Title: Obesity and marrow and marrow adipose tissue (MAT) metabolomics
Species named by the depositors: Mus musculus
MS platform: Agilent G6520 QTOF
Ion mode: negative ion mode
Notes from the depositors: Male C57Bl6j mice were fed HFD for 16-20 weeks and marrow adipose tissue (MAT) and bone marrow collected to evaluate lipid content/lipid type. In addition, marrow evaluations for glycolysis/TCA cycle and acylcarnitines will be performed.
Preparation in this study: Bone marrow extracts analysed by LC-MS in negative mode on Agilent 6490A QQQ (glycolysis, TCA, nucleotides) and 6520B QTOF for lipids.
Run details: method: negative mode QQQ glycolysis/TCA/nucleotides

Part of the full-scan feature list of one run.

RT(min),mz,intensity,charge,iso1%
28.07,214.917,8.1e2,-,-
28.07,285.051,8.0e2,-,-
28.07,367.067,7.9e2,-,-
28.09,227.204,1.6e3,-,-
28.09,474.259,1.2e3,-,-
28.09,173.078,8.2e2,-,-
28.11,290.910,1.8e3,-,-
28.11,230.988,1.7e3,-,-
28.11,502.264,1.6e3,-,-
28.11,341.036,1.5e3,-,-
28.11,532.311,9.6e2,-,-
28.11,340.036,7.9e2,-,-
28.12,276.052,1.4e3,-,-
28.12,500.268,9.5e2,-,-
28.12,440.874,8.1e2,-,-
28.12,194.939,8.0e2,-,-
28.14,445.244,1.2e3,-,-
28.14,431.184,9.5e2,-,-
28.14,665.344,9.1e2,-,-
28.14,417.187,8.5e2,-,-
28.14,199.173,8.4e2,-,-
28.16,448.271,7.7e2,-,-
28.17,329.096,1.8e3,-,-
28.17,491.272,1.2e3,-,-
28.17,285.102,1.0e3,-,-
28.17,332.141,8.1e2,-,-
28.19,446.241,1.4e3,-,-
28.19,460.235,1.1e3,-,-
28.19,765.350,8.1e2,-,-
28.21,472.252,1.6e3,-,-
28.21,288.073,1.2e3,-,-
28.21,329.928,1.1e3,-,-
28.21,477.272,9.6e2,-,-
28.21,230.919,8.6e2,-,-
28.21,440.877,8.0e2,-,-
28.22,304.066,1.4e3,-,-
28.22,198.957,1.3e3,-,-
28.22,528.288,9.5e2,-,-
28.22,541.290,8.1e2,-,-
28.26,390.132,1.1e3,-,-
28.26,605.349,1.0e3,-,-
28.26,199.170,7.9e2,-,-
28.27,458.225,1.1e3,-,-
28.27,318.068,7.6e2,-,-
28.29,360.147,9.8e2,-,-
28.29,259.820,8.9e2,-,-
28.32,331.104,1.5e3,-,-
28.32,435.288,9.4e2,-,-
28.32,636.361,8.5e2,-,-
28.32,348.885,7.6e2,-,-
28.34,275.109,1.1e3,-,-
28.34,289.101,8.4e2,-,-
28.36,250.982,1.6e3,-,-
28.36,530.317,1.6e3,-,-
28.36,485.272,9.7e2,-,-
28.36,263.057,9.6e2,-,-
28.36,328.965,8.1e2,-,-
28.36,500.274,7.7e2,-,-
28.37,673.351,1.2e3,-,-
28.37,418.236,1.1e3,-,-
28.37,475.284,8.1e2,-,-
28.39,156.947,1.0e3,-,-
28.39,291.104,8.9e2,-,-
28.39,581.362,8.8e2,-,-
28.41,446.248,1.3e3,-,-
28.41,663.352,1.2e3,-,-
28.41,419.215,7.8e2,-,-
28.42,332.920,1.7e3,-,-
28.42,194.938,8.8e2,-,-
28.42,518.284,8.0e2,-,-
28.44,538.962,1.1e3,-,-
28.44,458.229,9.3e2,-,-
28.44,235.925,8.6e2,-,-
28.46,432.263,1.1e3,-,-
28.47,193.056,1.1e3,-,-
28.47,543.292,1.0e3,-,-
28.49,490.286,1.4e3,-,-
28.49,447.266,1.1e3,-,-
28.49,605.343,9.3e2,1,41
28.50,445.240,1.0e3,-,-
28.50,765.340,9.2e2,-,-
28.50,191.023,9.0e2,-,-
28.52,317.099,1.1e3,-,-
28.52,491.269,1.0e3,-,-
28.52,372.141,8.4e2,-,-
28.54,474.264,1.3e3,-,-
28.54,157.124,1.0e3,-,-
28.54,477.272,8.4e2,-,-
28.54,464.275,8.3e2,-,-
28.54,543.299,8.3e2,-,-
28.54,390.258,8.3e2,-,-
28.54,391.127,7.9e2,-,-
28.55,446.241,1.1e3,-,-
28.55,418.232,1.1e3,-,-
28.57,544.302,7.8e2,-,-
28.59,177.042,1.4e3,-,-
28.59,516.288,1.1e3,-,-
28.59,514.286,9.6e2,-,-
28.60,313.912,1.4e3,-,-
28.60,491.278,1.1e3,-,-
28.60,390.130,1.0e3,-,-
28.62,434.297,1.1e3,-,-
28.62,317.095,1.0e3,-,-
28.64,471.259,8.6e2,-,-
28.64,372.135,8.5e2,-,-
28.67,291.102,9.3e2,-,-
28.67,485.264,8.6e2,-,-
28.67,116.964,7.8e2,-,-
28.67,293.178,7.6e2,-,-
28.69,212.933,1.7e3,-,-
28.69,195.037,1.2e3,-,-
28.69,544.304,8.1e2,-,-
28.70,130.994,1.1e3,-,-
28.70,532.314,1.0e3,-,-
28.70,546.315,8.4e2,-,-
28.70,194.908,8.3e2,-,-
28.70,360.150,8.2e2,-,-
28.72,516.288,1.1e3,-,-
28.74,460.237,1.1e3,-,-
28.74,263.059,9.4e2,-,-
28.74,418.236,9.3e2,-,-
28.75,446.245,1.2e3,-,-
28.75,434.301,1.0e3,-,-
28.77,367.071,7.9e2,-,-
28.80,270.901,9.4e2,-,-
28.80,156.947,9.3e2,-,-
28.80,270.939,8.0e2,-,-
28.82,390.253,7.9e2,-,-
28.84,198.956,1.0e3,-,-
28.84,500.268,9.1e2,-,-
28.85,531.298,1.2e3,-,-
28.85,499.280,1.0e3,-,-
28.85,208.076,1.0e3,-,-
28.85,352.860,7.8e2,-,-
28.87,490.282,1.2e3,-,-
28.87,291.099,9.1e2,-,-
28.87,514.289,8.6e2,-,-
28.90,445.239,1.3e3,-,-
28.90,416.270,9.2e2,-,-
28.90,415.185,9.0e2,-,-
28.92,260.922,1.3e3,-,-
28.92,281.251,1.1e3,-,-
28.92,219.847,1.1e3,-,-
28.94,331.103,1.7e3,-,-
28.94,253.017,1.4e3,-,-
28.94,297.826,1.2e3,-,-
28.94,356.998,1.0e3,-,-
28.94,474.253,1.0e3,-,-
28.94,543.299,8.7e2,-,-
28.94,471.259,8.3e2,-,-
28.94,328.022,8.0e2,-,-
28.97,415.180,8.6e2,-,-
28.97,241.222,8.4e2,-,-
28.97,391.119,7.6e2,-,-
28.99,288.070,1.4e3,-,-
28.99,162.842,1.2e3,-,-
29.00,290.909,1.5e3,-,-
29.00,663.356,1.0e3,-,-
29.00,475.298,9.1e2,-,-
29.00,291.103,9.0e2,-,-
29.00,471.265,8.9e2,-,-
29.02,284.270,1.6e3,-,-
29.02,517.284,1.5e3,-,-
29.02,527.281,1.2e3,-,-
29.02,623.321,1.0e3,-,-
29.02,447.268,9.8e2,-,-
29.02,418.238,9.4e2,-,-
29.02,196.998,8.3e2,-,-
29.02,191.022,7.9e2,-,-
29.04,317.097,1.2e3,-,-
29.04,360.143,7.6e2,-,-
29.05,499.273,9.5e2,-,-
29.07,209.067,1.6e3,-,-
29.07,390.255,9.5e2,-,-
29.09,444.242,1.6e3,-,-
29.09,253.021,1.4e3,-,-
29.09,214.916,9.2e2,-,-
29.09,259.819,8.8e2,-,-
29.10,460.235,9.9e2,-,-
29.10,432.268,9.2e2,-,-
29.10,318.070,7.7e2,-,-
29.12,340.040,9.5e2,-,-
29.13,276.053,1.6e3,-,-
29.13,372.140,1.1e3,-,-
29.13,390.131,1.0e3,-,-
29.13,404.997,9.3e2,-,-
29.13,544.299,8.4e2,-,-
29.15,505.281,1.5e3,-,-
29.15,293.181,1.0e3,-,-
29.15,491.278,1.0e3,-,-
29.15,532.308,9.1e2,-,-
29.15,499.280,8.9e2,-,-
29.17,285.100,9.2e2,-,-
29.17,471.256,9.0e2,-,-
29.17,330.093,7.8e2,-,-
29.18,134.895,1.7e3,-,-
29.18,329.096,1.5e3,-,-
29.18,299.824,8.9e2,-,-
29.18,546.309,8.7e2,-,-
29.18,365.033,7.7e2,-,-
29.20,331.103,1.6e3,-,-
29.20,605.350,9.3e2,-,-
29.20,485.269,9.1e2,-,-
29.20,263.056,8.9e2,-,-
29.20,544.305,8.3e2,-,-
29.22,490.284,1.2e3,-,-
29.22,475.278,7.8e2,-,-
29.23,293.893,1.0e3,-,-
29.23,434.299,9.9e2,-,-
29.25,447.278,1.0e3,-,-
29.25,623.327,1.0e3,-,-
29.25,432.270,8.2e2,-,-
29.27,637.351,9.6e2,-,-
29.27,474.259,9.5e2,-,-
29.27,348.883,8.1e2,-,-
29.28,473.271,1.4e3,-,-
29.28,446.245,1.3e3,-,-
29.28,155.949,1.2e3,-,-
29.30,304.066,1.3e3,-,-
29.30,442.871,8.1e2,-,-
29.30,289.096,8.1e2,-,-
29.32,431.183,8.3e2,-,-
29.33,514.287,9.4e2,-,-
29.35,313.911,1.6e3,-,-
29.35,402.999,1.5e3,1,30
29.35,445.233,1.2e3,-,-
29.35,346.094,8.3e2,-,-
29.35,491.284,7.9e2,-,-
29.37,502.267,1.1e3,-,-
29.37,199.807,8.9e2,-,-
29.38,198.957,1.2e3,-,-
29.38,673.353,1.2e3,-,-
29.38,531.298,1.2e3,-,-
29.38,663.349,9.7e2,-,-
29.40,530.313,1.1e3,-,-
29.40,623.331,9.1e2,-,-
29.40,416.275,8.7e2,-,-
29.40,372.138,7.8e2,-,-
29.42,416.270,1.1e3,1,43
29.42,543.295,9.6e2,-,-
29.42,475.296,8.1e2,-,-
29.43,230.989,1.4e3,-,-
29.43,265.151,1.2e3,-,-
29.43,516.283,9.6e2,-,-
29.43,458.224,9.0e2,-,-
29.43,415.183,8.8e2,-,-
29.43,291.101,8.5e2,-,-
29.43,494.973,8.3e2,-,-
29.45,209.066,1.2e3,-,-
29.45,253.219,8.4e2,-,-
29.45,174.059,8.2e2,-,-
29.47,280.986,1.5e3,-,-
29.47,346.096,9.8e2,-,-
29.47,132.870,9.0e2,-,-
29.47,637.344,9.0e2,-,-
29.48,290.911,1.6e3,-,-
29.50,177.041,1.2e3,-,-
29.52,195.036,1.0e3,-,-
29.55,449.297,1.1e3,-,-
29.55,157.125,8.9e2,-,-
29.55,294.892,7.8e2,-,-
29.55,519.285,7.7e2,-,-
29.57,253.019,1.3e3,1,28
29.57,419.212,8.5e2,-,-
29.58,208.074,1.6e3,-,-
29.58,241.220,1.1e3,-,-
29.58,418.232,8.5e2,-,-
29.60,331.104,1.6e3,-,-
29.60,502.260,1.3e3,-,-
29.63,341.033,1.4e3,-,-
29.63,194.910,1.0e3,-,-
29.63,309.105,8.5e2,-,-
29.63,471.258,7.6e2,-,-
29.65,531.296,1.0e3,-,-
29.65,504.295,9.6e2,-,-
29.65,191.020,7.9e2,-,-
29.67,219.848,1.3e3,-,-
29.67,180.992,1.1e3,-,-
29.67,661.376,9.0e2,-,-
29.68,538.964,9.7e2,-,-
29.68,367.069,8.3e2,-,-
29.68,637.345,8.2e2,-,-
29.70,331.099,1.6e3,-,-
29.72,293.894,1.1e3,-,-
29.72,250.047,9.2e2,-,-
29.72,285.099,8.7e2,-,-
29.72,491.276,7.9e2,-,-
29.73,491.273,8.4e2,-,-
29.75,463.273,1.7e3,-,-
29.75,128.035,8.9e2,-,-
29.75,431.187,8.1e2,-,-
29.76,394.979,1.5e3,-,-
29.76,253.017,1.2e3,-,-
29.76,214.916,8.0e2,-,-
29.78,288.070,1.4e3,-,-
29.78,335.905,1.2e3,-,-
29.78,317.092,1.0e3,-,-
29.78,504.282,1.0e3,-,-
29.78,432.265,8.1e2,-,-
29.80,473.268,9.4e2,-,-
29.80,449.296,9.3e2,-,-
29.80,460.237,8.1e2,-,-
29.83,475.293,8.5e2,-,-
29.85,671.338,1.2e3,-,-
29.85,297.154,1.0e3,-,-
29.85,171.141,8.9e2,-,-
29.86,504.289,1.3e3,-,-
29.86,195.037,8.5e2,-,-
29.88,276.053,1.4e3,-,-
29.88,326.025,1.2e3,-,-
29.88,474.255,8.6e2,-,-
29.90,335.906,1.3e3,-,-
29.91,309.107,1.0e3,-,-
29.91,490.279,9.9e2,-,-
29.91,488.966,8.2e2,-,-
29.93,280.987,1.1e3,-,-
29.93,673.345,8.1e2,-,-
29.95,194.911,1.0e3,-,-
29.96,331.102,1.4e3,-,-
29.96,473.263,8.3e2,-,-
29.96,235.927,8.2e2,-,-
29.98,637.351,8.3e2,-,-
30.00,458.226,8.5e2,-,-
30.00,528.293,7.9e2,-,-
30.01,538.962,1.0e3,-,-
30.03,263.059,1.3e3,-,-
30.05,195.813,1.4e3,-,-
30.05,729.361,1.0e3,-,-
30.06,253.020,1.2e3,-,-
30.06,180.993,9.7e2,-,-
30.06,663.347,8.7e2,-,-
30.08,268.904,1.8e3,-,-
30.10,276.935,1.2e3,-,-
30.10,473.269,1.0e3,-,-
30.10,445.233,7.9e2,-,-
30.10,289.096,7.9e2,-,-
30.11,311.172,1.5e3,-,-
30.11,134.892,1.5e3,-,-
30.15,317.093,9.6e2,-,-
30.15,543.287,7.8e2,-,-
30.16,326.024,1.2e3,-,-
30.16,462.269,1.0e3,-,-
30.18,134.895,1.6e3,-,-
30.21,460.236,7.9e2,-,-
30.25,331.107,1.1e3,-,-
30.26,356.998,1.1e3,-,-
30.26,446.243,9.4e2,-,-
30.26,372.138,8.3e2,-,-
30.30,177.043,1.0e3,-,-
30.31,276.051,1.3e3,-,-
30.31,543.296,8.3e2,-,-
30.33,250.981,1.4e3,-,-
30.33,416.269,9.3e2,-,-
30.33,299.823,8.3e2,-,-
30.33,753.376,7.7e2,-,-
30.35,517.284,1.3e3,-,-
30.36,241.219,1.0e3,-,-
30.36,157.124,9.2e2,-,-
30.36,309.103,9.1e2,-,-
30.38,209.068,1.2e3,-,-
30.38,265.150,1.1e3,-,-
30.38,661.374,9.6e2,-,-
30.38,291.101,9.0e2,-,-
30.39,332.917,1.6e3,-,-
30.39,699.368,7.9e2,-,-
30.41,419.219,8.7e2,-,-
30.41,490.280,8.6e2,-,-
30.41,480.975,7.9e2,-,-
30.43,253.018,1.4e3,-,-
30.43,194.912,1.3e3,-,-
30.43,474.249,8.4e2,-,-
30.43,415.181,8.0e2,-,-
30.44,255.825,1.9e3,-,-
30.48,504.282,1.0e3,-,-
30.48,367.067,8.8e2,-,-
30.49,195.035,9.6e2,-,-
30.49,136.936,8.4e2,-,-
30.49,490.286,8.4e2,-,-
30.53,515.281,1.5e3,-,-
30.53,221.844,8.0e2,-,-
30.53,111.004,8.0e2,-,-
30.54,250.048,9.6e2,-,-
30.54,346.097,8.9e2,-,-
30.54,673.357,8.3e2,1,40
30.56,331.102,1.3e3,-,-
30.56,263.057,1.1e3,-,-
30.56,317.093,1.0e3,-,-
30.56,505.281,9.1e2,-,-
30.56,446.240,7.9e2,-,-
30.58,389.122,1.5e3,-,-
30.58,341.036,1.2e3,-,-
30.58,249.980,1.1e3,-,-
30.58,442.871,8.8e2,-,-
30.58,390.128,8.6e2,-,-
30.58,419.211,8.4e2,-,-
30.58,290.071,7.9e2,-,-
30.61,136.937,1.1e3,-,-
30.61,504.285,8.6e2,-,-
30.61,471.261,7.8e2,-,-
30.63,372.138,7.9e2,-,-
